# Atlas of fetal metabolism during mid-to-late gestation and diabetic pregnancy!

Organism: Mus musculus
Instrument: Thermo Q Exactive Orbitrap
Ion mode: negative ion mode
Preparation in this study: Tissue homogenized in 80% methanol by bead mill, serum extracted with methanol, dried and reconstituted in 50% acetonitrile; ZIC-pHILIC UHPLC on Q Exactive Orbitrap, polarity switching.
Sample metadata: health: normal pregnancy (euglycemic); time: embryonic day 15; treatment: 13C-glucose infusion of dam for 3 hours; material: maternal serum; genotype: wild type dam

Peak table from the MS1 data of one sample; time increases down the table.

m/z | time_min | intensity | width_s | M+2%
250.9177 | 21.21 | 4.0e4 | 78 | -
184.9336 | 21.21 | 4.0e4 | 56 | -
398.7903 | 21.21 | 3.7e4 | 43 | -
404.8240 | 21.21 | 3.4e4 | 53 | -
306.8664 | 21.21 | 1.9e4 | 50 | -
116.9445 | 21.21 | 1.7e4 | 46 | -
296.8549 | 21.21 | 1.4e4 | 57 | -
496.7568 | 21.21 | 1.3e4 | 32 | -
466.7594 | 21.21 | 1.3e4 | 28 | -
360.8355 | 21.21 | 1.3e4 | 46 | -
282.8866 | 21.27 | 3.6e4 | 60 | -
238.8582 | 21.27 | 3.0e4 | 42 | -
344.8219 | 21.27 | 2.7e4 | 50 | -
458.8016 | 21.27 | 2.6e4 | 57 | -
492.7885 | 21.27 | 2.6e4 | 63 | -
240.8888 | 21.27 | 2.6e4 | 102 | -
442.7801 | 21.27 | 2.3e4 | 35 | -
298.8607 | 21.27 | 2.3e4 | 42 | -
238.8966 | 21.27 | 1.7e4 | 50 | -
398.8350 | 21.27 | 1.6e4 | 57 | -
374.8192 | 21.27 | 1.6e4 | 46 | -
161.9512 | 21.27 | 1.4e4 | 53 | -
420.8127 | 21.27 | 1.4e4 | 25 | -
480.7351 | 21.27 | 1.3e4 | 21 | -
172.9245 | 21.27 | 1.2e4 | 32 | -
276.8526 | 21.33 | 1.2e5 | 43 | -
154.9139 | 21.33 | 9.8e4 | 50 | -
320.8421 | 21.33 | 9.0e4 | 43 | -
358.7981 | 21.33 | 4.0e4 | 39 | -
420.7980 | 21.33 | 2.7e4 | 32 | -
336.8162 | 21.33 | 2.4e4 | 39 | -
278.8508 | 21.33 | 2.2e4 | 43 | -
256.8628 | 21.33 | 1.8e4 | 53 | -
486.7842 | 21.33 | 1.8e4 | 46 | -
324.8549 | 21.33 | 1.5e4 | 57 | -
343.9575 | 21.33 | 1.3e4 | 53 | -
236.8600 | 21.39 | 1.3e5 | 42 | -
216.9141 | 21.39 | 3.0e4 | 46 | -
232.9039 | 21.39 | 2.7e4 | 46 | -
266.8918 | 21.39 | 1.6e4 | 50 | -
156.9121 | 21.39 | 1.6e4 | 46 | -
292.8265 | 21.39 | 1.3e4 | 32 | -
338.8554 | 21.39 | 1.3e4 | 35 | -
198.9039 | 21.45 | 1.5e5 | 50 | -
260.9047 | 21.45 | 2.3e4 | 46 | -
322.8401 | 21.45 | 2.1e4 | 39 | -
116.9718 | 21.45 | 1.5e4 | 78 | -
387.9473 | 21.45 | 1.3e4 | 39 | -
474.7763 | 21.45 | 1.2e4 | 39 | -
210.9249 | 21.51 | 8.7e4 | 67 | -
200.9021 | 21.51 | 2.5e4 | 42 | -
192.9145 | 21.51 | 1.8e4 | 60 | -
349.9915 | 21.51 | 1.5e4 | 84 | -
254.8732 | 21.51 | 1.3e4 | 50 | -
354.8295 | 21.51 | 1.3e4 | 32 | -
386.8247 | 21.56 | 3.0e4 | 49 | -
202.9166 | 21.56 | 2.4e4 | 77 | -
408.8062 | 21.56 | 2.4e4 | 46 | -
150.9579 | 21.56 | 2.3e4 | 67 | -
409.9292 | 21.56 | 1.5e4 | 64 | -
508.7623 | 21.56 | 1.4e4 | 42 | -
272.8895 | 21.56 | 1.3e4 | 63 | -
182.9871 | 21.63 | 8.7e4 | 18 | -
182.9444 | 21.63 | 2.8e4 | 49 | -
222.0196 | 21.63 | 2.3e4 | 63 | -
245.9765 | 21.63 | 1.6e4 | 271 | -
182.8981 | 21.69 | 1.2e5 | 32 | -
270.8922 | 21.69 | 1.2e5 | 63 | -
266.0097 | 21.69 | 4.9e4 | 66 | -
292.8743 | 21.69 | 3.0e4 | 70 | -
174.9165 | 21.69 | 2.7e4 | 101 | -
552.7548 | 21.69 | 1.8e4 | 56 | -
150.9455 | 21.69 | 1.3e4 | 66 | -
185.0275 | 21.74 | 3.4e4 | 105 | -
310.8843 | 21.74 | 2.5e4 | 56 | -
134.9239 | 21.74 | 1.6e4 | 77 | -
370.8508 | 21.80 | 6.8e4 | 84 | 15
95.0033 | 21.80 | 2.0e4 | 35 | -
306.0020 | 21.80 | 1.9e4 | 91 | -
146.9644 | 21.80 | 1.5e4 | 49 | -
121.0392 | 21.80 | 1.5e4 | 245 | -
120.9707 | 21.86 | 2.3e5 | 347 | -
183.0274 | 21.86 | 1.1e5 | 38 | -
392.8326 | 21.86 | 3.9e4 | 91 | -
352.8399 | 21.86 | 3.1e4 | 66 | -
536.7804 | 21.86 | 1.9e4 | 114 | -
136.0500 | 21.86 | 1.7e4 | 101 | -
103.9974 | 21.86 | 1.7e4 | 304 | -
394.8313 | 21.86 | 1.6e4 | 59 | -
408.8359 | 21.86 | 1.5e4 | 77 | -
270.9040 | 21.86 | 1.5e4 | 73 | -
330.8585 | 21.92 | 6.1e4 | 63 | -
166.0499 | 21.92 | 3.4e4 | 259 | -
430.8168 | 21.92 | 2.8e4 | 66 | -
287.9915 | 21.92 | 1.8e4 | 87 | -
182.9904 | 21.98 | 1.1e5 | 98 | -
452.7973 | 21.98 | 1.6e4 | 63 | -
172.9275 | 21.98 | 1.3e4 | 131 | -
184.9513 | 22.03 | 2.5e4 | 52 | -
182.9408 | 22.03 | 1.9e4 | 49 | -
78.9575 | 22.03 | 1.8e4 | 193 | -
514.7988 | 22.03 | 1.4e4 | 96 | -
182.9558 | 22.09 | 6.9e4 | 46 | -
171.0761 | 22.09 | 2.9e4 | 44 | -
173.9686 | 22.09 | 2.0e4 | 80 | -
174.9659 | 22.09 | 1.5e4 | 80 | -
254.9296 | 22.15 | 2.9e4 | 59 | -
288.0692 | 22.15 | 1.8e4 | 62 | -
416.8308 | 22.15 | 1.4e4 | 68 | -
194.9511 | 22.21 | 1.7e5 | 76 | -
154.9706 | 22.21 | 5.9e4 | 66 | -
251.9461 | 22.21 | 4.0e4 | 82 | -
198.9482 | 22.21 | 2.5e4 | 69 | -
176.9404 | 22.21 | 2.3e4 | 69 | -
320.8895 | 22.21 | 1.8e4 | 91 | -
354.9024 | 22.21 | 1.7e4 | 92 | -
414.8818 | 22.21 | 1.4e4 | 48 | -
172.9689 | 22.26 | 4.0e5 | 83 | -
154.9582 | 22.26 | 9.3e4 | 80 | -
194.9630 | 22.26 | 2.9e4 | 66 | -
256.9012 | 22.26 | 2.1e4 | 294 | -
342.8713 | 22.26 | 1.6e4 | 61 | -
492.8329 | 22.26 | 1.5e4 | 58 | -
136.9605 | 22.26 | 1.5e4 | 85 | -
102.0262 | 22.26 | 1.3e4 | 153 | -
526.8458 | 22.26 | 1.3e4 | 88 | -
254.9181 | 22.32 | 2.6e5 | 75 | -
314.8848 | 22.32 | 1.8e5 | 92 | -
294.9104 | 22.32 | 5.7e4 | 62 | -
176.9344 | 22.32 | 5.1e4 | 126 | -
243.9795 | 22.32 | 4.5e4 | 354 | -
232.9484 | 22.32 | 3.4e4 | 59 | -
492.8583 | 22.32 | 1.8e4 | 48 | -
316.8814 | 22.32 | 1.7e4 | 72 | -
447.9943 | 22.32 | 1.4e4 | 106 | -
250.9466 | 22.37 | 4.3e5 | 86 | -
328.9237 | 22.37 | 2.9e5 | 102 | 10
336.8665 | 22.37 | 6.2e4 | 96 | -
292.9152 | 22.37 | 3.7e4 | 55 | -
252.9434 | 22.37 | 3.1e4 | 79 | -
276.9250 | 22.37 | 2.6e4 | 69 | -
118.9500 | 22.37 | 2.5e4 | 85 | -
256.9149 | 22.37 | 2.2e4 | 65 | -
352.8944 | 22.37 | 1.7e4 | 51 | -
460.8408 | 22.37 | 1.6e4 | 68 | -
372.9133 | 22.37 | 1.6e4 | 99 | -
294.9227 | 22.37 | 1.5e4 | 38 | -
566.8384 | 22.37 | 1.3e4 | 58 | -
82.0283 | 22.37 | 1.2e4 | 223 | -
354.8771 | 22.43 | 1.1e5 | 71 | -
276.9001 | 22.43 | 2.9e4 | 72 | -
179.0545 | 22.43 | 2.8e4 | 375 | -
315.8840 | 22.43 | 2.8e4 | 71 | -
370.8921 | 22.43 | 2.1e4 | 62 | -
232.9359 | 22.43 | 1.9e4 | 72 | -
182.8962 | 22.49 | 9.4e4 | 52 | -
332.8950 | 22.49 | 7.7e4 | 82 | -
114.9500 | 22.49 | 4.5e4 | 121 | -
182.9457 | 22.49 | 3.2e4 | 47 | -
158.9424 | 22.49 | 2.9e4 | 85 | -
255.9176 | 22.49 | 2.8e4 | 71 | -
96.9585 | 22.49 | 1.6e4 | 190 | -
430.8712 | 22.49 | 1.3e4 | 95 | -
182.9814 | 22.55 | 2.4e4 | 37 | -
112.9344 | 22.55 | 2.0e4 | 83 | -
83.0235 | 22.55 | 1.8e4 | 97 | -
125.0340 | 22.55 | 1.7e4 | 146 | -
162.9589 | 22.61 | 8.1e4 | 37 | -
436.8244 | 22.61 | 2.9e4 | 81 | -
106.0395 | 22.61 | 2.8e4 | 76 | -
109.0391 | 22.61 | 2.8e4 | 121 | -
355.8766 | 22.61 | 1.7e4 | 79 | -
228.9306 | 22.66 | 2.3e5 | 47 | -
294.9023 | 22.66 | 7.7e4 | 37 | -
312.0100 | 22.66 | 7.2e4 | 54 | -
290.0282 | 22.66 | 6.7e4 | 88 | -
376.8590 | 22.66 | 5.8e4 | 75 | -
334.8946 | 22.66 | 3.8e4 | 31 | -
312.9131 | 22.66 | 3.2e4 | 41 | -
520.8070 | 22.66 | 2.8e4 | 64 | -
272.9207 | 22.66 | 2.3e4 | 47 | -
234.9313 | 22.66 | 2.1e4 | 68 | -
316.0435 | 22.66 | 2.0e4 | 85 | -
171.9587 | 22.66 | 1.7e4 | 75 | -
400.8666 | 22.66 | 1.7e4 | 17 | -
525.9711 | 22.66 | 1.6e4 | 99 | -
355.9996 | 22.66 | 1.5e4 | 61 | -
101.0592 | 22.72 | 3.4e5 | 41 | -
235.1202 | 22.72 | 7.1e4 | 57 | -
134.9715 | 22.72 | 6.3e4 | 81 | -
272.0177 | 22.72 | 4.1e4 | 85 | -
292.1909 | 22.72 | 4.0e4 | 57 | -
377.9814 | 22.72 | 3.4e4 | 41 | -
498.8254 | 22.72 | 2.6e4 | 68 | -
221.1535 | 22.72 | 2.5e4 | 57 | -
253.1435 | 22.72 | 1.4e4 | 71 | -
300.9023 | 22.72 | 1.3e4 | 47 | -
264.9073 | 22.72 | 1.3e4 | 44 | -
325.1829 | 22.77 | 1.4e5 | 44 | -
182.9911 | 22.77 | 1.0e5 | 30 | -
154.9457 | 22.77 | 8.7e4 | 61 | -
339.1983 | 22.77 | 3.4e4 | 47 | -
184.9349 | 22.77 | 2.7e4 | 24 | -
156.9536 | 22.77 | 2.5e4 | 68 | -
291.1990 | 22.77 | 1.4e4 | 37 | -
547.9530 | 22.77 | 1.2e4 | 95 | -
311.1676 | 22.83 | 1.4e5 | 44 | -
183.0292 | 22.83 | 1.1e5 | 27 | -
182.9547 | 22.83 | 9.2e4 | 170 | -
116.9269 | 22.83 | 8.4e4 | 123 | -
414.8434 | 22.83 | 7.1e4 | 85 | -
194.9387 | 22.83 | 5.0e4 | 78 | -
174.9532 | 22.83 | 4.9e4 | 61 | -
194.9045 | 22.83 | 4.8e4 | 44 | -
310.9010 | 22.83 | 1.6e4 | 58 | -
233.9231 | 22.83 | 1.3e4 | 57 | -
305.2144 | 22.83 | 1.2e4 | 37 | -
406.9007 | 22.88 | 1.8e5 | 88 | 13
392.8617 | 22.88 | 8.9e4 | 85 | 17
232.9235 | 22.88 | 8.5e4 | 61 | -
173.9561 | 22.88 | 7.2e4 | 61 | -
297.1518 | 22.88 | 5.4e4 | 44 | -
277.1833 | 22.88 | 1.4e4 | 34 | -
219.1384 | 22.94 | 1.4e4 | 202 | -
182.8982 | 22.99 | 1.3e5 | 27 | -
182.9875 | 22.99 | 1.2e5 | 75 | -
184.9314 | 22.99 | 4.5e4 | 109 | -
184.8943 | 22.99 | 4.2e4 | 27 | -
94.9542 | 22.99 | 3.2e4 | 20 | -
94.9687 | 22.99 | 3.1e4 | 109 | -
484.8775 | 22.99 | 2.0e4 | 51 | -
165.9957 | 22.99 | 1.7e4 | 30 | -
94.9758 | 22.99 | 1.5e4 | 58 | -
101.0592 | 23.05 | 3.8e5 | 20 | -
184.9511 | 23.05 | 3.3e4 | 57 | -
510.8737 | 23.05 | 1.6e4 | 65 | -
120.0109 | 23.11 | 1.6e4 | 169 | -
388.8903 | 23.11 | 1.5e4 | 74 | -
174.9456 | 23.11 | 1.4e4 | 106 | -
118.0075 | 23.11 | 1.4e4 | 166 | -
79.9554 | 23.16 | 2.2e4 | 135 | -
94.9822 | 23.16 | 1.9e4 | 57 | -
496.8350 | 23.16 | 1.6e4 | 58 | -
183.0276 | 23.28 | 1.3e5 | 55 | -
185.0260 | 23.28 | 4.4e4 | 54 | -
95.0033 | 23.28 | 3.2e4 | 31 | -
166.1094 | 23.28 | 1.9e4 | 51 | -
182.9545 | 23.33 | 1.1e5 | 168 | -
182.9969 | 23.33 | 3.9e4 | 20 | -
184.9515 | 23.33 | 3.6e4 | 125 | -
182.9252 | 23.33 | 1.5e4 | 42 | -
182.9789 | 23.39 | 4.3e4 | 31 | -
147.0284 | 23.39 | 1.8e4 | 83 | -
306.0753 | 23.39 | 1.3e4 | 48 | -
436.8665 | 23.39 | 1.2e4 | 102 | -
191.0183 | 23.45 | 2.8e5 | 61 | 11
189.1303 | 23.45 | 4.6e4 | 27 | -
182.9452 | 23.45 | 3.8e4 | 31 | -
235.9524 | 23.45 | 3.4e4 | 65 | -
490.8722 | 23.45 | 2.4e4 | 58 | -
208.9335 | 23.45 | 1.9e4 | 76 | -
492.8686 | 23.45 | 1.8e4 | 58 | -
308.0563 | 23.45 | 1.7e4 | 113 | -
226.1800 | 23.45 | 1.5e4 | 83 | -
194.0284 | 23.45 | 1.4e4 | 58 | -
411.0881 | 23.50 | 5.3e4 | 73 | -
235.1803 | 23.50 | 5.2e4 | 58 | -
233.1900 | 23.50 | 1.9e4 | 14 | -
247.1805 | 23.50 | 1.4e4 | 51 | -
133.0642 | 23.50 | 1.4e4 | 54 | -
160.0752 | 23.50 | 1.4e4 | 113 | -
182.9559 | 23.56 | 1.0e5 | 49 | -
184.9884 | 23.56 | 4.7e4 | 18 | -
120.0439 | 23.56 | 2.1e4 | 76 | -
248.9721 | 23.56 | 1.9e4 | 65 | -
167.1175 | 23.56 | 1.5e4 | 69 | -
182.9379 | 23.62 | 1.1e5 | 18 | -
184.9348 | 23.62 | 3.2e4 | 18 | -
182.9889 | 23.68 | 1.4e5 | 59 | -
184.9858 | 23.74 | 4.6e4 | 101 | -
184.8920 | 23.74 | 3.9e4 | 53 | -
184.9938 | 23.80 | 1.3e4 | 120 | -
182.9974 | 23.86 | 4.1e4 | 57 | -
185.0281 | 23.86 | 3.4e4 | 32 | -
95.0042 | 23.86 | 2.2e4 | 32 | -
182.8982 | 23.92 | 1.2e5 | 29 | -
137.9389 | 24.04 | 5.7e4 | 159 | -
344.0043 | 24.04 | 2.0e4 | 86 | -
182.9711 | 24.09 | 1.0e5 | 372 | -
343.9933 | 24.09 | 6.7e4 | 100 | -
94.9822 | 24.09 | 1.7e4 | 100 | -
171.4976 | 24.16 | 1.3e4 | 89 | -
182.9351 | 24.21 | 1.6e5 | 71 | -
184.9319 | 24.21 | 5.2e4 | 64 | -
94.9688 | 24.21 | 3.3e4 | 88 | -
135.9435 | 24.27 | 1.5e5 | 156 | -
291.0823 | 24.27 | 1.9e4 | 95 | -
182.9250 | 24.27 | 1.7e4 | 18 | -
184.9254 | 24.27 | 1.6e4 | 147 | -
182.9298 | 24.34 | 5.6e4 | 98 | -
169.0852 | 24.34 | 1.4e4 | 57 | -
94.9757 | 24.39 | 1.3e4 | 57 | -
184.9425 | 24.39 | 1.3e4 | 92 | -
214.0696 | 24.39 | 1.2e4 | 132 | -
182.8991 | 24.45 | 8.5e4 | 14 | -
166.0293 | 24.45 | 2.2e4 | 163 | -
167.0522 | 24.57 | 1.7e4 | 199 | -
182.9871 | 24.63 | 1.3e5 | 57 | -
182.8960 | 24.69 | 1.2e5 | 36 | -
184.8919 | 24.75 | 4.1e4 | 53 | -
94.9540 | 24.75 | 2.2e4 | 53 | -
182.9904 | 24.81 | 1.6e5 | 43 | -
182.9299 | 24.81 | 5.4e4 | 68 | -
184.9877 | 24.81 | 5.3e4 | 43 | -
182.9741 | 24.81 | 4.4e4 | 43 | -
184.9515 | 24.87 | 3.3e4 | 113 | -
182.9418 | 24.87 | 2.0e4 | 153 | -
184.9513 | 24.93 | 3.2e4 | 71 | -
106.0395 | 24.99 | 2.0e4 | 25 | -
182.9420 | 25.04 | 1.9e4 | 28 | -
166.0452 | 25.11 | 1.4e4 | 46 | -
166.0602 | 25.11 | 1.3e4 | 251 | -
184.9765 | 25.11 | 1.3e4 | 46 | -
182.8978 | 25.16 | 1.3e5 | 32 | -
94.9544 | 25.16 | 2.2e4 | 106 | -
166.0601 | 25.28 | 1.4e4 | 28 | -
169.0854 | 25.28 | 1.4e4 | 92 | -
182.9364 | 25.35 | 1.5e5 | 53 | -
182.9377 | 25.64 | 1.3e5 | 28 | -
182.9560 | 25.64 | 9.0e4 | 42 | -
166.0775 | 25.64 | 2.4e4 | 31 | -
182.9819 | 25.64 | 2.4e4 | 71 | -
184.9681 | 25.70 | 6.2e4 | 78 | -
184.9364 | 25.75 | 2.0e4 | 95 | -
183.0309 | 25.81 | 6.7e4 | 28 | -
94.9914 | 25.81 | 3.2e4 | 28 | -
182.9278 | 25.81 | 2.7e4 | 35 | -
166.0312 | 25.81 | 2.2e4 | 35 | -
167.0522 | 25.81 | 2.0e4 | 73 | -
184.9853 | 25.87 | 4.1e4 | 59 | -
79.9554 | 25.93 | 2.5e4 | 46 | -
166.0594 | 25.93 | 1.5e4 | 49 | -
182.8957 | 25.99 | 1.1e5 | 14 | -
183.0262 | 25.99 | 9.0e4 | 21 | -
184.9308 | 25.99 | 4.4e4 | 39 | -
166.0754 | 25.99 | 2.6e4 | 124 | -
182.9292 | 26.11 | 4.6e4 | 14 | -
182.9784 | 26.11 | 3.7e4 | 28 | -
184.9902 | 26.11 | 2.1e4 | 28 | -
182.9982 | 26.17 | 3.4e4 | 35 | -
182.9458 | 26.22 | 4.0e4 | 24 | -
182.9377 | 26.28 | 1.3e5 | 17 | -
182.8978 | 26.28 | 1.2e5 | 77 | -
184.9442 | 26.28 | 1.4e4 | 80 | -
182.9297 | 26.34 | 5.4e4 | 28 | -
182.9738 | 26.39 | 4.0e4 | 108 | -
169.0855 | 26.45 | 1.4e4 | 73 | -
184.9328 | 26.51 | 4.9e4 | 154 | -
184.8927 | 26.51 | 4.3e4 | 98 | -
184.9510 | 26.51 | 3.4e4 | 52 | -
166.0294 | 26.63 | 2.8e4 | 122 | -
184.9249 | 26.63 | 1.3e4 | 93 | -
166.0453 | 26.68 | 2.0e4 | 105 | -
182.9558 | 26.74 | 1.0e5 | 66 | -
182.9458 | 26.97 | 3.7e4 | 41 | -
184.9770 | 26.97 | 1.3e4 | 45 | -
183.0023 | 27.03 | 1.8e4 | 41 | -
182.9298 | 27.09 | 4.8e4 | 38 | -
167.0521 | 27.20 | 2.0e4 | 31 | -
182.9874 | 27.26 | 1.1e5 | 14 | -
185.0264 | 27.31 | 4.9e4 | 76 | -
166.1095 | 27.31 | 2.8e4 | 69 | -
182.8954 | 27.49 | 1.2e5 | 28 | -
183.0265 | 27.49 | 1.1e5 | 31 | -
165.9947 | 27.49 | 2.6e4 | 35 | -
